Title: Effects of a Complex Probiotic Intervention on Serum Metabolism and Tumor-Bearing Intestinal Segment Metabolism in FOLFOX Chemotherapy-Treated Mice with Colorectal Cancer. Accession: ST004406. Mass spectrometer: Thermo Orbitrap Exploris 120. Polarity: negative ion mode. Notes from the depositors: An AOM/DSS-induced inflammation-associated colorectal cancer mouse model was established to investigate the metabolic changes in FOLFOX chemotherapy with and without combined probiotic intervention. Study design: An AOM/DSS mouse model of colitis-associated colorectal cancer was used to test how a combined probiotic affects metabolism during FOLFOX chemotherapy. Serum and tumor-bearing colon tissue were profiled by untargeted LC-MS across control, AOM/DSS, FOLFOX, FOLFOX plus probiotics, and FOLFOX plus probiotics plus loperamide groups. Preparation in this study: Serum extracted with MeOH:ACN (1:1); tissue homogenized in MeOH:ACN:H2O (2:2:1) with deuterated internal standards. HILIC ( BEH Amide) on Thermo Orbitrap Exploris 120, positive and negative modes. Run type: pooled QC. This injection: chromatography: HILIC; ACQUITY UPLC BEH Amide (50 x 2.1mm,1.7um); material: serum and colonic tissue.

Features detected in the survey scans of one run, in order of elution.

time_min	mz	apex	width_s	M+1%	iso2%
2.40	186.077	3.4e4	7	-	-
2.41	256.058	4.0e5	7	9	34
2.41	222.951	3.4e4	23	-	-
2.41	225.795	2.5e4	15	-	-
2.41	224.803	2.5e4	20	-	-
2.42	283.077	1.5e6	6	8	2
2.42	188.082	6.5e5	5	11	-
2.42	242.051	5.6e5	10	7	-
2.42	251.078	8.0e4	5	-	-
2.42	638.329	5.3e4	3	-	-
2.42	367.104	4.0e4	9	-	-
2.42	244.896	2.3e4	7	-	-
2.42	280.103	2.0e4	3	-	-
2.43	285.093	2.9e5	4	-	-
2.43	386.200	1.8e5	4	22	-
2.43	525.033	9.6e4	3	-	-
2.43	690.289	8.7e4	4	-	-
2.43	222.098	6.0e4	4	-	-
2.43	273.091	3.9e4	3	-	-
2.43	175.097	3.4e4	4	-	-
2.44	643.287	3.2e5	2	-	-
2.44	258.074	1.1e5	4	-	-
2.44	666.289	9.7e4	4	-	-
2.44	216.035	5.5e4	9	-	-
2.44	309.170	3.6e4	3	-	-
2.44	262.012	3.4e4	5	-	-
2.44	144.103	3.3e4	4	-	-
2.44	143.021	2.0e4	11	-	-
2.46	141.016	1.8e6	5	-	-
2.46	130.051	5.9e5	3	-	-
2.46	384.184	4.3e5	3	22	-
2.46	253.092	4.1e5	4	9	-
2.46	132.867	2.4e5	28	-	-
2.46	193.071	2.3e5	4	-	-
2.46	236.078	7.8e4	4	-	-
2.46	261.087	7.4e4	3	-	-
2.46	299.073	3.5e4	11	-	-
2.46	240.046	3.3e4	17	-	-
2.46	255.214	3.2e4	6	-	-
2.46	101.060	2.9e4	11	-	-
2.46	262.092	2.8e4	15	-	-
2.46	412.182	2.0e4	8	-	-
2.47	599.319	2.7e5	2	-	-
2.47	537.233	2.4e5	3	-	-
2.47	202.108	9.5e4	3	-	-
2.47	336.071	6.9e4	3	-	-
2.47	229.048	4.2e4	4	-	-
2.47	539.240	3.8e4	3	-	-
2.47	251.095	2.6e4	9	-	-
2.47	211.170	2.3e4	4	-	-
2.47	256.163	2.0e4	5	-	-
2.48	642.290	7.3e4	4	-	-
2.48	166.036	2.3e4	5	-	-
2.48	470.214	2.2e4	4	-	-
2.48	146.958	2.0e4	14	-	-
2.49	595.287	1.3e6	2	-	-
2.49	429.081	1.5e5	3	-	-
2.49	261.007	1.4e5	5	-	-
2.49	491.336	2.9e4	7	-	-
2.52	359.150	5.9e4	4	-	-
2.52	568.266	3.9e4	6	-	-
2.52	235.953	3.2e4	8	-	-
2.53	643.287	1.7e6	3	36	14
2.53	103.035	1.7e6	4	-	-
2.53	212.023	1.9e5	3	-	-
2.53	267.993	1.8e5	4	-	-
2.53	360.184	1.6e5	4	-	-
2.53	382.168	8.4e4	2	-	-
2.53	544.266	7.6e4	4	-	-
2.53	299.185	5.6e4	4	-	-
2.53	389.020	5.1e4	4	-	-
2.53	255.821	4.8e4	3	-	-
2.53	236.004	4.2e4	28	-	-
2.53	172.830	4.1e4	4	-	-
2.53	105.989	3.6e4	7	-	-
2.53	279.252	3.2e4	32	-	-
2.53	277.103	3.2e4	12	-	-
2.53	223.133	3.1e4	4	-	-
2.53	402.088	3.0e4	6	-	-
2.53	148.040	3.0e4	23	-	-
2.53	135.971	2.9e4	6	-	-
2.53	236.952	2.8e4	4	-	-
2.53	137.010	2.5e4	18	-	-
2.53	128.071	2.2e4	7	-	-
2.53	368.944	2.0e4	4	-	-
2.53	82.030	2.0e4	10	-	-
2.54	341.083	1.4e6	10	12	3
2.54	358.168	1.1e6	3	18	-
2.54	701.290	6.6e5	3	34	-
2.54	704.264	5.4e5	3	-	-
2.54	109.040	3.9e5	17	8	-
2.54	75.008	3.7e5	5	-	-
2.54	314.064	3.6e5	11	12	33
2.54	112.985	3.5e5	4	-	-
2.54	717.263	3.5e5	3	-	-
2.54	327.216	2.7e5	3	23	-
2.54	73.029	2.7e5	4	-	-
2.54	204.030	2.6e5	6	-	-
2.54	165.005	2.5e5	4	-	-
2.54	102.038	2.5e5	12	-	-
